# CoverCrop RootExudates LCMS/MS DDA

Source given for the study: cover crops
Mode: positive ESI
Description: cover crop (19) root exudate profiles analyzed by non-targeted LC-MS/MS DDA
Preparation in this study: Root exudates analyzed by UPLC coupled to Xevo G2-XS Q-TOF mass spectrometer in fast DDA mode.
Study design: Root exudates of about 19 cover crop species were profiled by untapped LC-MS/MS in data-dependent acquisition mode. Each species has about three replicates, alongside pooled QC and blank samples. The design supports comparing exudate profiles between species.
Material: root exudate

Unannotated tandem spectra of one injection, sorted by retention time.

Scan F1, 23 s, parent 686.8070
214.918  392
344.885  144
442.884  346
443.883  117
458.856  999
459.858  123
572.844  360
573.840  132
588.824  113
623.855  92

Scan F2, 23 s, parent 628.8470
198.938  169
198.950  175
214.923  208
328.895  269
344.876  562
442.883  312
458.857  472
466.892  110
468.882  467
474.834  999

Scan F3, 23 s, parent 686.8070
214.919  526
344.875  226
344.885  97
442.878  175
458.856  999
459.859  96
474.833  141
572.838  378
599.838  100
622.847  106

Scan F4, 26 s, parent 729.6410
139.916  215
240.867  999
242.866  18
325.845  118
325.997  33
341.820  539
426.794  50
442.761  28
442.781  97
527.744  39

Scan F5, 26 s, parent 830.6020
139.916  441
240.865  880
325.845  171
341.819  999
426.794  382
426.819  90
442.773  333
527.743  233
543.716  102
628.700  92

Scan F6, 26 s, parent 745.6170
139.916  172
240.867  837
240.876  357
242.869  30
338.371  41
341.809  463
341.824  999
343.814  28
343.829  32
442.768  259

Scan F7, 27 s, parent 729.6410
139.915  239
240.869  999
241.872  19
325.835  47
325.849  183
341.819  570
343.815  21
426.790  90
426.808  34
442.770  111

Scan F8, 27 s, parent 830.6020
139.915  189
240.867  619
325.848  79
341.819  999
426.795  447
442.767  191
527.750  223
529.735  54
543.727  60
628.703  112

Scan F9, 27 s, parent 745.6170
139.914  190
139.920  88
240.867  589
240.881  105
240.893  49
341.818  999
341.839  143
442.771  408
543.710  48
630.041  43

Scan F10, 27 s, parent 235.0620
56.050  87
74.059  59
86.060  265
88.040  52
102.056  809
114.056  211
118.088  56
132.067  999
160.060  58
189.091  45

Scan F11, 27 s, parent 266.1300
87.037  38
87.044  125
87.049  48
104.106  999
104.116  215
109.028  36
109.037  48
127.035  77
138.056  40
145.059  34

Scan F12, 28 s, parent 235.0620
56.050  219
56.055  54
74.060  81
86.061  251
88.039  57
102.055  967
114.056  213
132.067  999
143.085  65
160.060  90

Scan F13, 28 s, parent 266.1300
85.028  60
87.049  200
99.046  75
104.108  999
105.108  48
109.029  48
179.088  43
208.106  63
230.097  45
248.119  88

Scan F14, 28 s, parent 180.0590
107.078  159
110.037  982
120.079  229
121.072  242
122.057  197
135.035  999
136.039  230
137.082  251
148.040  222
162.081  175

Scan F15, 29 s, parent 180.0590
107.072  264
108.049  280
110.032  381
110.041  513
121.079  229
134.095  231
135.031  999
135.104  382
137.086  284
148.042  927

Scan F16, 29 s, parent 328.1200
114.056  94
127.087  45
129.066  55
150.066  58
166.073  126
167.089  35
183.114  44
185.093  90
227.104  999
228.107  128

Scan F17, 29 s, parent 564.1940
97.026  343
97.032  570
97.042  246
115.047  422
205.073  268
211.061  999
229.075  822
247.089  312
265.090  601
282.113  329

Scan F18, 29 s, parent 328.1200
114.056  93
129.065  103
166.076  150
168.070  51
185.093  152
196.076  46
227.104  999
228.093  75
228.111  68
310.119  45

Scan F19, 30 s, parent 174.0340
69.045  323
79.055  142
81.073  127
83.061  999
83.068  270
91.055  155
110.102  155
116.059  114
127.050  732
127.057  337

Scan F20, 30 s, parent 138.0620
77.039  176
78.033  176
79.056  127
92.051  236
93.073  329
94.028  156
94.067  999
95.072  405
108.081  224
120.047  208

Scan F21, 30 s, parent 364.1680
116.111  52
123.048  34
132.066  146
182.944  38
198.153  36
214.144  999
215.147  111
232.156  55
233.072  45
346.188  192

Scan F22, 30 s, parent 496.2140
139.922  52
214.144  999
215.151  366
232.158  216
333.116  80
346.179  95
478.230  730
479.171  63
479.240  337
496.219  136

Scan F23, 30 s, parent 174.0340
77.041  97
79.056  69
83.062  999
109.045  117
110.098  149
121.039  69
127.052  669
130.073  94
145.065  136
145.081  70

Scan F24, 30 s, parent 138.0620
77.043  778
78.035  816
92.050  500
93.061  758
94.064  406
94.069  717
95.071  999
108.080  500
120.078  403
138.058  418

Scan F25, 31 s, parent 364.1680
132.064  62
132.071  53
214.115  47
214.146  999
215.152  234
232.144  57
232.159  118
271.209  56
346.197  137
347.192  55

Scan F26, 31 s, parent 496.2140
128.070  48
199.073  50
214.145  999
232.157  104
306.160  42
346.191  95
478.226  219
478.250  73
479.227  147
479.241  74

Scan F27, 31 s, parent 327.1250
74.062  104
102.053  73
114.059  214
132.066  999
133.036  60
150.094  61
160.063  914
227.102  140
285.143  124
309.149  118

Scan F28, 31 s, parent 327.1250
86.060  76
126.106  68
132.066  999
132.074  235
133.073  146
160.063  427
227.101  128
259.144  79
285.157  109
309.145  97

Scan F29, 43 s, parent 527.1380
116.066  312
126.056  375
127.053  312
204.073  328
238.108  375
244.969  375
346.952  343
396.159  406
453.169  437
509.141  999

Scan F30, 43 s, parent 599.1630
100.072  500
199.018  624
260.057  999
341.045  500
364.003  599
378.019  749
479.130  674
512.213  525
565.013  500
582.725  650

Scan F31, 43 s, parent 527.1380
175.062  408
179.058  449
339.074  449
348.128  449
352.942  571
371.113  490
390.985  490
398.005  490
465.153  551
509.161  999

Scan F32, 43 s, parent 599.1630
276.158  527
316.978  694
361.113  500
409.144  749
427.515  999
453.189  638
467.038  500
500.202  666
519.976  500
582.228  555

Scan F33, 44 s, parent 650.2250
115.036  22
145.051  20
289.027  19
481.153  44
521.717  29
650.229  999

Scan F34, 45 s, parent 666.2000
226.954  999
480.935  620
502.894  689
540.835  723
540.910  689
632.146  655

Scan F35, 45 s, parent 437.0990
129.013  422
142.125  359
147.080  328
287.082  344
304.180  359
305.077  999
347.164  390
361.108  344
378.118  453
383.139  390

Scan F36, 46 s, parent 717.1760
473.181  871
585.135  677
624.967  580
630.120  999

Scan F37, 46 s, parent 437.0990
141.072  278
143.023  371
245.059  265
257.043  516
287.082  265
305.077  280
305.089  999
315.028  291
317.914  278
428.941  304

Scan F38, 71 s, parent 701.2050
378.036  121
490.204  55
522.877  55
552.772  49
600.971  66
634.656  49
636.996  58
701.212  999

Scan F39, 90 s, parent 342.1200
100.118  181
123.056  65
137.090  96
150.020  57
177.092  74
180.081  132
180.093  999
211.995  68
239.905  71
244.161  74

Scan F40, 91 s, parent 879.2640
311.129  646
446.212  587
574.081  705
581.182  529
614.023  529
794.079  558
859.976  999

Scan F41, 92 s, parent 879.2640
249.074  24
400.860  51
713.214  108
747.209  21
758.968  22
766.405  37
766.922  30
787.816  23
842.928  38
879.264  999

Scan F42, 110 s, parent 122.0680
77.032  48
77.038  159
77.043  218
79.055  619
81.070  57
94.066  63
106.065  999
107.072  459
108.077  29
120.080  343

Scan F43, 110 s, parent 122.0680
77.034  117
77.040  322
77.044  115
79.055  794
79.061  221
80.062  114
106.068  999
107.073  617
107.082  133
120.081  426

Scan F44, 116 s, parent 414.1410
132.068  97
152.048  201
179.071  65
225.022  60
252.109  999
253.105  57
265.913  68
289.062  99
302.811  139
387.106  71

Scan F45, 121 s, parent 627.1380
284.072  666
289.020  966
325.153  733
328.057  666
346.962  733
363.950  666
407.136  666
500.209  733
553.273  699
581.988  999

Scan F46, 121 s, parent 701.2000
174.089  50
378.032  45
450.056  50
481.063  50
592.682  47
647.255  65
665.002  90
666.316  50
675.751  60
701.208  999

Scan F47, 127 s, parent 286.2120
55.058  56
83.083  54
83.092  104
107.059  52
114.127  999
115.133  169
137.061  59
153.093  56
154.128  56
225.909  61

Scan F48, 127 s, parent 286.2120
71.019  59
72.042  57
83.084  93
94.064  75
96.046  84
101.969  77
110.025  57
114.128  999
114.138  409
128.116  113

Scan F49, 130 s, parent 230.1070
56.048  66
56.052  62
83.086  161
84.046  86
102.053  480
102.059  776
112.046  60
130.054  195
148.060  999
212.136  109

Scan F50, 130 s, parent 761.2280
108.052  51
168.060  30
258.134  24
276.090  46
440.118  40
554.227  35
611.169  25
701.215  36
703.107  33
761.232  999

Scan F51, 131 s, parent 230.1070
56.052  94
83.083  89
83.089  187
84.043  187
84.051  102
102.056  831
130.048  118
148.060  999
148.069  321
212.125  79

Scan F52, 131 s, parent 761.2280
196.085  56
360.106  76
381.241  48
425.117  66
566.718  54
581.184  54
597.081  40
621.094  50
752.211  44
761.225  999

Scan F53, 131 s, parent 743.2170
168.066  36
292.097  41
341.103  58
375.113  31
476.145  52
581.177  58
582.688  82
644.647  46
714.720  37
743.221  999

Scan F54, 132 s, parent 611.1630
287.077  95
293.089  75
449.225  99
470.198  242
472.699  78
486.230  89
490.080  113
495.127  82
595.111  82
611.166  999

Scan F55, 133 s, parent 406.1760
92.047  98
142.127  165
144.058  130
144.067  263
203.057  124
226.139  137
244.158  999
244.175  246
245.159  139
247.009  118

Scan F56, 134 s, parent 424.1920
129.975  104
142.127  101
166.071  107
186.010  95
226.143  115
244.154  999
256.059  118
406.202  281
407.167  101
407.203  130

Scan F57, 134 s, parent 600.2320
197.073  69
240.123  115
258.135  999
259.140  153
276.148  493
383.198  65
403.073  103
512.144  73
582.268  90
583.242  80

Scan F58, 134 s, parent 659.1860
97.016  920
209.081  973
281.089  762
282.140  815
338.170  841
423.036  999
516.202  841
596.085  762
612.214  789
641.281  789

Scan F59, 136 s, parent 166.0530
84.961  999
91.056  157
115.062  91
118.066  107
120.079  277
139.058  122
148.073  204
148.084  111
148.116  114
149.052  111

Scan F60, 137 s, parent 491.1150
136.080  197
175.122  182
202.084  379
231.097  227
329.079  743
329.092  999
386.903  189
403.092  227
404.986  197
407.107  235
